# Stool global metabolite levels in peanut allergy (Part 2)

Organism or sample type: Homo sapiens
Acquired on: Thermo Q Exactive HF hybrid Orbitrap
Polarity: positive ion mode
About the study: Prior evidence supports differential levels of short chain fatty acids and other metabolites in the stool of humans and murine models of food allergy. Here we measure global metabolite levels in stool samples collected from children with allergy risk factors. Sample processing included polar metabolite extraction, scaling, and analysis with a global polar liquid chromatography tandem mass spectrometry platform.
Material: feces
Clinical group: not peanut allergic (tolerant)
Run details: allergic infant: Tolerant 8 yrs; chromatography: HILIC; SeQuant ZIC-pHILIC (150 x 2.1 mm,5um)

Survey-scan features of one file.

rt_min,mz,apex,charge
5.07,113.0713,1.3e5,-
5.09,184.0972,6.6e5,-
5.09,279.1447,6.1e5,-
5.09,213.1488,4.7e5,-
5.09,190.0501,4.5e5,-
5.09,203.0918,4.0e5,-
5.09,252.1228,2.2e5,-
5.09,100.0763,2.2e5,-
5.11,135.1173,2.1e5,-
5.11,211.1333,2.0e5,-
5.11,303.1916,1.6e5,-
5.13,143.0706,5.1e5,-
5.13,125.0714,2.5e5,-
5.13,320.1407,2.2e5,-
5.13,227.1497,1.9e5,-
5.13,214.1272,1.8e5,-
5.13,217.1553,1.7e5,-
5.13,145.0976,1.5e5,-
5.13,154.0866,1.4e5,-
5.15,258.1454,4.0e5,-
5.15,251.1014,2.5e5,-
5.17,235.1809,7.6e5,-
5.17,279.1430,6.6e5,-
5.17,297.1553,6.5e5,1
5.17,248.1864,5.7e5,-
5.17,222.0877,2.0e5,-
5.17,276.1340,1.3e5,-
5.20,180.0658,5.7e5,-
5.20,216.1231,5.6e5,-
5.20,135.1019,4.1e5,-
5.20,195.1383,3.2e5,-
5.20,224.0922,3.1e5,-
5.20,254.1377,2.3e5,-
5.20,251.1035,2.2e5,-
5.20,296.1716,2.0e5,-
5.20,256.1475,1.6e5,-
5.20,277.1264,1.5e5,-
5.22,204.1234,6.9e5,-
5.22,238.1192,6.1e5,-
5.22,315.1829,4.4e5,-
5.22,226.1182,4.0e5,-
5.22,183.0768,3.9e5,-
5.22,225.0867,3.7e5,-
5.22,283.1063,3.6e5,-
5.22,470.2308,3.6e5,1
5.22,263.1015,3.3e5,-
5.22,224.1285,3.0e5,-
5.22,215.0552,2.9e5,-
5.22,240.1346,2.7e5,-
5.22,272.1226,2.6e5,-
5.22,254.1395,2.6e5,-
5.22,283.1274,2.4e5,-
5.22,243.0985,2.0e5,-
5.22,303.1325,1.8e5,-
5.22,270.1346,1.7e5,-
5.22,213.0871,1.6e5,-
5.22,182.0927,1.5e5,-
5.22,252.1237,1.5e5,-
5.22,97.0290,1.5e5,-
5.22,296.1134,1.5e5,-
5.22,222.0879,1.4e5,-
5.22,281.0918,1.4e5,-
5.22,268.1650,1.4e5,-
5.22,274.1296,1.4e5,-
5.22,262.1651,1.3e5,-
5.25,148.0971,3.9e5,-
5.25,231.1340,3.7e5,-
5.25,228.1238,2.5e5,-
5.25,241.1536,2.2e5,-
5.25,116.0939,1.5e5,-
5.25,85.0290,1.5e5,-
5.25,84.0814,1.4e5,-
5.27,150.0587,3.0e5,-
5.27,283.1089,2.5e5,-
5.27,138.0552,2.2e5,-
5.27,113.0601,2.2e5,-
5.27,228.0687,1.7e5,-
5.27,236.1836,1.4e5,-
5.29,167.0819,6.9e5,-
5.29,238.1180,5.9e5,-
5.29,173.0812,3.4e5,-
5.29,272.1252,3.0e5,-
5.29,211.1333,1.9e5,-
5.29,227.1507,1.9e5,-
5.29,210.0763,1.8e5,-
5.29,194.1178,1.8e5,-
5.29,270.1323,1.8e5,-
5.29,294.1433,1.5e5,-
5.29,307.1277,1.3e5,-
5.31,124.0141,7.3e5,-
5.31,124.0639,6.7e5,-
5.31,234.1524,5.9e5,-
5.31,241.1176,3.5e5,-
5.31,235.1197,3.1e5,-
5.31,216.0863,2.8e5,-
5.31,140.0822,2.7e5,-
5.31,239.1035,2.7e5,-
5.31,125.0367,2.6e5,-
5.31,371.1895,2.4e5,-
5.31,195.1232,2.3e5,-
